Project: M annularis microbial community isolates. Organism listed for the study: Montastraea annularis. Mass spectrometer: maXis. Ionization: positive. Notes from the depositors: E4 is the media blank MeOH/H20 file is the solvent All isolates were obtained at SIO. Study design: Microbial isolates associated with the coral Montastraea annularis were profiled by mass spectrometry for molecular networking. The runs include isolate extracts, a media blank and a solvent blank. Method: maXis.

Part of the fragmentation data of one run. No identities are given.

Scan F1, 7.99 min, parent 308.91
135.05,463
158.98,463
161.10,347
170.10,421
192.03,558
197.01,536
206.38,463
210.86,442
213.05,326
214.15,568
221.91,410
230.93,421
236.89,568
250.91,410
276.45,463
279.76,652
283.07,757
283.93,431
286.92,421
289.15,421
291.40,463
292.00,494
293.57,536
294.42,473
306.38,389
309.13,715
309.17,473
309.24,999

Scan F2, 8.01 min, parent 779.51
162.54,333
176.53,59
176.91,147
353.13,235
394.16,313
515.13,284
539.68,49
552.77,333
576.21,392
599.75,313
608.76,372
623.68,304
639.82,245
643.10,323
663.75,362
676.77,362
676.95,98
688.09,343
688.70,186
689.67,274
690.72,215
692.19,509
692.65,245
712.70,431
779.52,999

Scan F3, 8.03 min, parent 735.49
323.23,245
490.97,224
551.54,182
561.36,293
574.41,42
574.78,238
588.73,286
622.77,147
625.84,77
627.77,217
634.24,251
668.69,259
670.76,175
671.72,189
679.70,182
686.74,91
690.76,217
690.84,133
692.20,230
699.68,126
735.40,251
735.48,999

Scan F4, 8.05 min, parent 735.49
132.98,275
341.12,208
387.92,349
469.76,168
489.21,335
538.78,201
561.80,107
562.42,309
570.34,201
596.75,221
630.75,282
644.71,295
652.74,201
666.41,80
668.73,215
671.85,275
674.72,275
685.72,302
701.73,215
702.03,208
704.88,208
708.03,215
711.76,188
717.69,275
733.48,174
735.48,999

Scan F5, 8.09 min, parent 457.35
252.87,437
264.81,323
296.33,395
312.07,427
317.82,291
327.47,198
334.86,281
345.87,250
362.95,458
368.88,448
369.88,468
380.87,229
386.88,395
393.89,281
397.20,395
413.30,239
414.86,229
416.27,406
418.84,291
446.84,333
450.89,343
455.24,333
455.36,198
457.19,375
457.26,489
457.32,801
457.35,999
457.74,583

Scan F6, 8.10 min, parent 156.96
97.46,407
102.50,481
107.00,370
110.01,361
115.97,389
116.97,842
124.50,342
124.98,731
125.00,444
125.99,324
126.55,407
126.99,324
127.01,527
133.54,389
133.98,999
136.01,416
142.98,426
143.49,546
144.00,379
152.95,518
153.96,444
154.97,398

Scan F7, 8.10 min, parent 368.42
170.16,432
194.45,432
207.89,333
212.96,378
214.92,513
234.88,441
236.93,396
262.17,504
269.18,432
276.86,468
284.91,378
285.10,351
288.91,333
292.86,333
299.22,333
301.37,414
307.17,333
307.38,342
307.87,333
312.85,495
317.54,450
328.29,351
341.23,324
347.16,450
350.18,468
366.27,378
368.29,351
368.42,999

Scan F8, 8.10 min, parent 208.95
97.96,462
125.99,408
128.98,709
131.93,183
142.99,817
143.95,548
156.97,333
157.95,398
161.97,569
162.01,365
163.97,580
165.90,365
166.95,569
175.96,580
176.34,247
177.46,548
178.57,236
182.95,494
184.96,999
185.16,193
185.29,183
186.96,419
188.02,322
193.96,559
194.91,354
196.10,612
199.13,591
203.05,322

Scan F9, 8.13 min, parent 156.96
106.99,801
115.97,603
124.97,916
133.98,999
134.94,541
142.98,572

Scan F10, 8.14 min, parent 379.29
132.11,344
138.07,283
158.48,277
162.49,263
248.94,310
274.43,263
274.89,290
275.90,263
276.96,405
280.83,277
295.20,277
298.89,277
308.90,391
318.06,317
324.61,283
336.90,371
337.90,304
340.35,331
340.83,317
343.81,270
348.62,304
351.85,432
354.02,338
357.38,283
367.54,412
376.25,331
378.89,304
379.28,999

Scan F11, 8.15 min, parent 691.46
306.32,271
311.26,301
393.20,310
394.23,427
441.24,262
461.91,369
471.36,291
471.88,340
508.83,349
515.37,310
541.77,446
556.73,369
589.70,388
595.96,446
597.01,330
604.75,359
605.35,388
610.04,407
611.72,466
616.76,291
622.97,495
625.23,378
629.69,301
641.74,349
678.20,407
684.29,349
691.47,999
691.55,475

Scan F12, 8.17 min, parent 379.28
172.13,312
231.93,260
256.83,237
287.14,237
287.20,329
291.88,248
294.86,277
295.19,277
298.86,335
300.86,254
312.90,318
313.20,318
321.38,237
330.39,260
331.22,659
333.90,352
339.87,289
341.98,294
346.64,335
348.04,254
350.27,260
351.03,271
352.86,352
359.21,254
360.85,266
363.06,243
377.30,266
379.28,999

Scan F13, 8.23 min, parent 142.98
99.85,347
103.95,687
121.97,999
131.96,645

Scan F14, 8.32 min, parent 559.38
155.10,94
211.12,256
220.94,231
277.12,237
344.87,281
359.26,200
362.64,137
397.64,194
400.78,293
415.78,162
422.87,206
434.81,200
451.29,250
464.85,150
471.43,119
488.49,225
489.61,269
493.18,181
500.87,137
515.83,244
518.96,250
519.26,200
519.77,212
531.62,100
549.84,112
556.34,237
559.38,999
559.48,262

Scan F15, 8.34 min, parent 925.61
170.77,160
175.55,256
459.29,130
544.75,139
565.94,147
615.55,134
659.80,218
677.98,122
678.98,189
686.17,243
735.69,273
755.60,172
772.60,122
784.72,160
807.61,109
811.43,118
815.31,168
816.66,118
838.69,147
840.21,193
880.81,151
920.23,185
921.79,126
921.93,147
922.00,999
922.18,134
923.01,500
925.62,197

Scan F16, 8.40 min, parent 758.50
147.08,276
155.09,264
180.15,251
184.08,257
251.17,276
280.26,313
287.83,349
289.22,999
307.23,797
311.26,325
345.24,386
383.81,264
463.34,251
542.77,251
580.40,331
587.75,257
599.46,834
600.51,270
616.29,270
617.48,417
642.18,331
650.78,251
660.23,337
675.37,300
696.72,251
740.49,521
742.47,264
758.50,889

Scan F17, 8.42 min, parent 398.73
99.00,386
109.06,371
130.16,356
281.12,340
310.92,409
312.93,333
318.89,462
329.25,340
329.89,371
336.90,447
341.88,363
345.18,431
348.84,379
351.37,424
357.23,340
357.88,424
363.19,394
363.85,386
366.86,454
369.63,340
374.85,340
377.20,787
380.15,379
381.20,999
391.37,469
394.19,431
396.23,356
398.73,704

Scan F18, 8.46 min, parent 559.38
233.71,201
254.14,343
290.91,306
292.94,313
356.83,179
357.87,253
390.03,477
401.15,306
405.01,261
414.83,224
426.85,268
465.15,171
475.96,320
488.97,291
496.81,328
497.32,283
497.46,403
502.81,320
511.19,268
514.42,231
516.73,291
517.15,328
517.83,239
519.00,283
535.19,164
557.60,194
559.18,268
559.38,999

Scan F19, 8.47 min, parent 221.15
107.08,565
122.05,391
124.74,380
134.94,434
153.11,109
165.00,456
165.96,586
166.11,434
170.97,163
175.98,489
176.58,662
176.98,521
178.46,478
179.00,304
179.02,576
179.99,445
180.95,999
182.96,630
191.64,500
196.09,423
198.95,500
199.61,445
199.94,250
200.93,380
209.95,445
214.91,489

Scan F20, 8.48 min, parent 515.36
190.09,347
295.40,330
319.86,296
327.20,415
342.46,305
351.88,398
385.56,93
386.87,313
399.87,330
404.33,245
421.87,356
428.88,423
431.83,229
434.32,203
448.85,330
449.36,330
450.84,432
451.26,127
454.53,313
457.24,313
457.70,178
466.83,110
472.85,305
473.28,271
478.80,119
492.81,313
513.35,245
515.36,999

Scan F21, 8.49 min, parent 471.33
108.55,277
158.93,228
165.13,178
227.10,198
282.90,143
302.13,173
323.16,198
323.22,188
356.85,178
363.12,178
365.14,232
369.14,173
375.86,287
377.21,193
382.86,193
409.18,158
417.14,267
423.81,262
426.83,168
437.25,163
443.34,188
443.83,213
446.85,450
452.79,153
462.85,163
469.31,153
471.09,168
471.33,999

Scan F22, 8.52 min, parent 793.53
262.13,352
282.11,266
346.14,162
366.27,191
386.77,179
424.82,237
432.87,196
489.32,214
492.13,191
546.99,243
587.85,225
599.69,156
618.74,196
626.25,191
626.90,156
663.18,173
666.73,156
679.30,208
688.68,219
699.47,191
718.65,208
721.66,277
728.17,162
730.01,323
746.67,318
760.09,191
779.19,219
793.53,999

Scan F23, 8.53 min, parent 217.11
170.93,177
180.41,500
180.95,361
182.96,38
183.94,254
184.58,138
185.10,415
186.11,400
189.04,346
217.11,999

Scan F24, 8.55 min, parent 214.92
95.06,309
96.29,381
127.95,463
129.04,427
134.94,436
154.10,490
157.86,236
170.93,291
171.01,372
173.45,272
174.97,363
182.94,999
183.09,309
184.10,381
185.12,563
187.45,481
191.94,209
193.00,481
193.91,300
193.96,454
196.04,363
196.48,454
198.11,445
200.95,545
201.95,191
212.94,336
213.15,281
215.15,281

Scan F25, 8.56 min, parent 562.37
195.71,410
276.09,268
282.91,339
334.86,244
389.72,303
449.41,309
467.84,226
482.46,226
482.80,256
489.32,232
498.79,280
499.87,327
500.78,309
516.80,238
522.77,214
524.85,208
525.17,280
527.35,214
529.99,262
543.76,250
545.37,238
549.28,208
553.66,214
558.88,380
559.39,208
560.39,446
562.37,999
562.53,214

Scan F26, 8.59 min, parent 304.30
203.70,372
207.11,482
212.24,282
217.95,241
218.76,248
224.63,255
232.43,413
233.95,310
241.83,310
250.92,282
258.91,413
261.94,241
262.45,296
263.66,434
266.95,269
272.43,344
278.89,344
279.93,296
280.92,282
281.91,379
282.91,324
291.43,241
292.91,276
294.09,427
294.14,303
294.43,296
299.97,372
304.30,999

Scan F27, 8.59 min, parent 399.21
161.96,275
236.92,181
238.01,194
241.95,325
243.18,231
244.36,162
272.90,206
274.55,312
274.62,87
292.86,262
292.93,212
302.41,375
304.89,212
314.87,269
329.21,131
337.92,219
347.13,325
350.88,162
352.87,169
361.87,281
365.64,262
368.15,300
376.98,362
399.21,999
399.26,281
399.30,175
399.37,162

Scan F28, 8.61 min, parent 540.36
220.15,197
233.07,204
244.37,313
249.94,190
254.95,184
277.09,211
319.08,224
362.92,313
371.16,190
378.83,326
394.82,279
398.70,272
398.73,238
447.23,224
448.87,292
451.83,238
453.82,442
460.08,449
474.48,374
474.80,190
498.27,279
498.49,421
507.36,265
509.99,306
520.81,245
537.34,190
537.39,197
540.35,999

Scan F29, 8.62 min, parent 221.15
122.06,999
170.96,315
178.99,279
180.64,549
180.95,306
185.96,513
200.92,468
200.95,513
217.43,378
221.15,432

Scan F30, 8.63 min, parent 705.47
350.18,205
445.31,239
481.16,487
491.57,196
502.84,376
503.53,179
516.79,350
528.85,452
554.73,290
592.74,154
597.28,538
601.40,461
611.75,256
625.70,512
638.82,367
642.69,188
645.38,248
648.97,359
649.73,401
656.72,290
657.47,248
662.77,273
665.12,273
666.73,179
673.18,265
686.13,341
689.50,179
705.47,999
